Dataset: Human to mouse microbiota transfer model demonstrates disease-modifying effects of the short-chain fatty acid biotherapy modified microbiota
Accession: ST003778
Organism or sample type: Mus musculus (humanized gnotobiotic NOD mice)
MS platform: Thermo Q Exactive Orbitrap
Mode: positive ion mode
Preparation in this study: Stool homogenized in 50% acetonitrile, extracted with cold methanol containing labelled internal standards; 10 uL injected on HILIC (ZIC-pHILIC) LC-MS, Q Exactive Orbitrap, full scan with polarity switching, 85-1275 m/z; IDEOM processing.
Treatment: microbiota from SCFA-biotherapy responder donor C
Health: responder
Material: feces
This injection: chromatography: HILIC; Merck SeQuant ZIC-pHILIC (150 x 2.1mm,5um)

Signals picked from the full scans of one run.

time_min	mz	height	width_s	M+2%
9.29	173.081	2.6e6	18	-
9.29	215.092	2.3e6	69	-
9.29	380.177	1.4e6	30	-
9.29	233.092	1.1e6	37	-
9.30	284.125	4.4e6	47	-
9.30	168.033	3.1e6	15	-
9.30	360.165	2.3e6	97	-
9.30	320.161	2.3e6	21	-
9.30	276.160	2.2e6	13	-
9.30	218.093	1.6e6	20	-
9.30	262.080	1.6e6	14	-
9.30	364.187	1.6e6	19	-
9.30	202.072	1.4e6	89	-
9.30	131.071	1.3e6	16	-
9.30	193.098	1.1e6	19	-
9.30	322.113	1.0e6	35	-
9.32	406.209	2.8e6	18	-
9.32	178.108	1.9e6	27	-
9.32	185.081	1.2e6	69	-
9.32	310.089	1.2e6	8	-
9.33	409.172	3.2e6	15	-
9.33	306.155	1.5e6	58	-
9.35	198.113	2.7e6	25	-
9.35	126.022	2.6e6	16	-
9.35	267.121	1.9e6	16	-
9.35	138.043	1.9e6	14	-
9.35	291.108	1.7e6	26	-
9.35	303.135	1.4e6	32	-
9.35	232.061	1.3e6	12	-
9.35	142.050	1.1e6	13	-
9.35	362.172	1.0e6	17	-
9.36	172.108	4.7e6	15	-
9.36	254.114	2.5e6	21	-
9.36	148.097	2.4e6	16	-
9.36	241.102	1.6e6	19	-
9.36	130.087	1.2e6	20	-
9.36	366.213	1.1e6	12	-
9.38	110.060	3.1e6	21	-
9.38	318.182	2.0e6	26	-
9.38	523.227	1.4e6	11	-
9.38	209.118	1.4e6	27	-
9.39	186.113	2.0e6	17	-
9.39	227.129	1.4e6	16	-
9.39	326.157	1.0e6	37	-
9.41	174.022	3.4e6	17	-
9.41	324.166	1.6e6	16	-
9.41	377.170	1.3e6	11	-
9.42	262.166	4.1e6	15	-
9.42	209.054	1.9e6	13	-
9.42	313.152	1.5e6	22	-
9.42	241.155	1.4e6	24	-
9.42	394.197	1.4e6	57	-
9.42	323.197	1.2e6	23	-
9.44	271.130	4.5e6	6	-
9.44	321.158	3.5e6	15	-
9.44	214.072	3.2e6	22	-
9.44	113.035	2.8e6	14	-
9.44	374.237	1.8e6	45	-
9.44	215.067	1.6e6	15	-
9.44	282.120	1.5e6	42	-
9.44	188.038	1.5e6	17	-
9.46	334.093	4.2e6	17	-
9.46	396.192	3.2e6	19	-
9.46	206.139	3.0e6	15	-
9.46	382.208	1.8e6	17	-
9.46	309.097	1.3e6	8	-
9.46	173.093	1.2e6	52	-
9.46	201.077	1.0e6	13	-
9.47	225.124	3.8e6	15	-
9.47	387.175	3.0e6	68	-
9.47	187.108	2.6e6	93	-
9.47	196.084	1.7e6	16	-
9.47	310.150	1.5e6	32	-
9.47	395.216	1.4e6	23	-
9.47	147.085	1.3e6	16	-
9.47	352.139	1.1e6	18	-
9.47	285.083	1.1e6	5	-
9.49	245.150	3.9e6	15	-
9.49	295.105	2.4e6	24	-
9.49	277.086	1.3e6	25	-
9.49	383.145	1.2e6	26	-
9.49	388.160	1.0e6	22	-
9.49	205.119	1.0e6	34	-
9.50	233.113	1.9e6	53	-
9.50	167.076	1.6e6	13	-
9.50	350.208	1.2e6	25	-
9.52	224.103	3.7e6	18	-
9.52	282.154	1.6e6	14	-
9.52	360.129	1.2e6	24	-
9.52	334.176	1.0e6	15	-
9.53	229.155	3.7e6	18	-
9.53	214.119	3.4e6	41	-
9.53	376.187	1.5e6	28	-
9.53	350.144	1.3e6	50	-
9.55	224.113	1.8e6	16	-
9.55	380.135	1.5e6	86	-
9.55	374.207	1.4e6	26	-
9.55	201.124	1.3e6	61	-
9.55	225.098	1.3e6	35	-
9.55	354.118	1.1e6	9	-
9.55	394.162	1.1e6	9	-
9.56	376.160	1.7e6	65	-
9.56	829.183	1.6e6	18	-
9.58	215.139	2.6e6	33	-
9.58	250.129	1.9e6	35	-
9.58	355.187	1.8e6	25	-
9.58	340.138	1.2e6	15	-
9.58	331.116	1.1e6	15	-
9.58	167.082	1.1e6	20	-
9.58	207.087	1.0e6	15	-
9.59	309.145	4.6e6	20	-
9.59	278.064	2.1e6	19	-
9.59	348.145	2.0e6	10	-
9.59	381.177	1.7e6	19	-
9.59	235.108	1.5e6	44	-
9.59	292.166	1.2e6	22	-
9.59	356.147	1.1e6	12	-
9.61	257.086	3.6e6	22	-
9.61	436.184	3.3e6	22	-
9.61	371.145	1.7e6	49	-
9.61	260.134	1.4e6	49	-
9.61	236.103	1.4e6	19	-
9.61	313.107	1.2e6	14	-
9.61	241.082	1.2e6	15	-
9.61	348.193	1.1e6	30	-
9.62	201.107	1.2e6	21	-
9.64	238.071	2.7e6	22	-
9.64	170.093	1.5e6	17	-
9.64	400.160	1.5e6	77	-
9.65	212.104	3.2e6	14	-
9.65	346.149	2.4e6	19	-
9.65	166.050	2.0e6	18	-
9.65	392.183	1.4e6	27	-
9.67	367.150	1.3e6	41	-
9.67	586.177	1.1e6	21	-
9.67	100.039	1.1e6	12	-
9.67	173.080	1.0e6	33	-
9.67	273.109	1.0e6	8	-
9.68	238.083	4.9e6	22	-
9.68	177.066	2.9e6	16	-
9.68	320.134	1.6e6	44	-
9.68	370.162	1.6e6	20	-
9.68	300.107	1.2e6	45	-
9.68	344.133	1.2e6	32	-
9.70	212.140	1.5e6	17	-
9.70	481.303	1.4e6	19	-
9.71	231.134	2.3e6	42	-
9.71	344.183	2.3e6	32	-
9.71	250.094	1.9e6	29	-
9.71	217.072	1.6e6	25	-
9.71	266.114	1.3e6	21	-
9.71	253.130	1.2e6	66	-
9.71	235.072	1.2e6	15	-
9.71	416.155	1.2e6	4	-
9.71	261.071	1.1e6	18	-
9.73	114.055	1.5e6	52	-
9.73	372.161	1.2e6	18	-
9.73	280.104	1.0e6	22	-
9.74	314.122	3.8e6	61	-
9.74	203.103	2.7e6	20	-
9.74	264.145	2.0e6	26	-
9.74	330.214	1.6e6	18	-
9.74	291.134	1.5e6	37	-
9.74	377.135	1.5e6	21	-
9.74	196.108	1.3e6	15	-
9.74	134.081	1.3e6	23	-
9.74	129.066	1.2e6	11	-
9.76	237.160	3.2e6	27	-
9.76	191.103	2.4e6	15	-
9.76	299.160	2.4e6	26	-
9.76	264.074	1.8e6	17	-
9.76	168.077	1.6e6	14	-
9.76	362.179	1.5e6	17	-
9.76	338.123	1.3e6	20	-
9.76	250.108	1.3e6	26	-
9.76	310.129	1.2e6	29	-
9.76	290.103	1.2e6	19	-
9.77	210.113	3.8e6	36	-
9.77	293.123	1.8e6	15	-
9.77	397.162	1.2e6	53	-
9.77	209.118	1.2e6	16	-
9.77	380.182	1.1e6	8	-
9.79	328.161	2.4e6	16	-
9.79	244.081	2.4e6	55	-
9.79	137.027	1.8e6	36	-
9.79	421.161	1.3e6	18	-
9.79	265.192	1.2e6	25	-
9.79	310.114	1.1e6	16	-
9.79	252.098	1.1e6	34	-
9.80	154.098	4.0e6	15	-
9.80	338.208	1.6e6	31	-
9.80	358.112	1.0e6	42	-
9.82	260.150	4.4e6	95	-
9.82	183.077	2.9e6	35	-
9.82	171.113	2.7e6	67	-
9.82	525.268	2.5e6	20	-
9.82	314.173	2.1e6	14	-
9.82	138.055	1.9e6	17	-
9.82	345.165	1.7e6	6	-
9.82	333.116	1.5e6	13	-
